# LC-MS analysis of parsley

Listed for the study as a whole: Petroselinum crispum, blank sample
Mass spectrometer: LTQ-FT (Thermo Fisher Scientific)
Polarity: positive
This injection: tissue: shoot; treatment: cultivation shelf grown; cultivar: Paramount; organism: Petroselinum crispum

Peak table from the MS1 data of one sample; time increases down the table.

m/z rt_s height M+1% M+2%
502.620 3383 1.4e5 - -
561.196 3383 1.2e5 - -
789.818 3383 1.2e5 75 -
673.221 3383 1.2e5 - -
394.918 3383 9.8e4 - -
1105.740 3383 9.3e4 - -
839.163 3383 8.7e4 - -
425.295 3383 8.7e4 - -
846.073 3383 8.3e4 - -
368.590 3383 8.1e4 - -
610.566 3383 8.1e4 - -
921.449 3383 7.5e4 - -
460.735 3383 7.4e4 - -
972.251 3383 5.5e4 - -
674.484 3383 5.1e4 - -
857.686 3383 4.2e4 - -
147.044 3383 4.1e4 - -
1185.286 3385 1.2e5 - -
748.643 3385 1.2e5 - -
581.127 3385 1.1e5 - -
502.610 3385 1.1e5 - -
643.151 3385 9.5e4 42 -
518.838 3385 9.1e4 - -
1134.244 3385 7.4e4 63 38
1424.314 3385 6.5e4 - -
671.963 3385 6.3e4 - -
450.506 3385 6.2e4 - -
615.794 3385 6.2e4 - -
480.491 3385 5.9e4 - -
564.721 3385 5.8e4 - -
691.067 3385 5.7e4 - -
482.102 3385 5.7e4 - -
807.166 3385 5.5e4 44 -
460.727 3385 5.4e4 - -
562.513 3385 5.4e4 - -
359.076 3385 5.2e4 - -
1156.245 3385 5.1e4 - -
841.126 3385 4.9e4 - -
618.182 3387 7.9e4 - -
483.723 3387 7.1e4 - -
368.595 3387 6.2e4 - -
425.300 3387 5.8e4 - -
480.171 3387 5.0e4 - -
502.602 3389 1.2e5 - -
552.853 3389 8.4e4 - -
397.104 3389 7.3e4 - -
520.716 3389 5.5e4 - -
516.231 3389 5.0e4 - -
425.282 3389 4.9e4 - -
789.811 3389 4.0e4 - -
745.540 3389 3.9e4 - -
604.203 3391 1.3e5 - -
1144.747 3391 1.2e5 98 -
625.141 3391 9.1e4 - -
809.205 3391 8.0e4 - -
1423.313 3391 7.1e4 - -
460.740 3391 7.1e4 - -
960.959 3391 5.5e4 - -
840.143 3391 4.7e4 - -
590.187 3391 4.0e4 - -
578.119 3392 6.6e4 36 -
437.128 3392 6.5e4 - -
415.111 3392 3.9e4 - -
614.293 3394 9.4e4 - -
1155.240 3394 9.3e4 - -
1139.268 3394 8.0e4 62 -
502.615 3394 5.9e4 - -
597.101 3396 1.3e5 31 -
857.189 3396 8.1e4 52 -
1423.815 3396 7.5e4 72 -
612.057 3396 6.0e4 - -
1136.761 3396 4.8e4 76 -
1144.245 3398 1.1e5 102 26
789.831 3398 8.5e4 - -
1171.202 3398 7.9e4 61 -
1170.195 3398 6.1e4 - -
578.620 3398 5.4e4 - -
394.925 3398 4.8e4 - -
1143.743 3398 4.3e4 - -
586.105 3400 1.1e5 28 -
613.065 3400 4.7e4 - -
1189.416 3401 5.5e4 67 -
614.338 3405 7.3e4 - -
721.198 3407 6.9e4 32 -
309.097 3413 6.0e4 25 -
663.303 3414 6.4e4 36 -
309.097 3418 7.3e4 20 -
614.305 3421 4.2e4 - -
589.155 3423 5.0e4 33 -
614.295 3431 4.0e4 - -
857.250 3448 6.1e4 45 16
617.186 3456 9.3e4 34 7
835.266 3456 5.8e4 48 14
863.261 3465 6.4e4 39 14
601.266 3465 5.2e4 33 -
247.097 3468 4.3e4 17 -
661.250 3470 6.7e4 40 -
473.144 3476 9.3e4 28 -
490.171 3478 1.4e5 24 4
309.097 3478 1.2e5 18 -
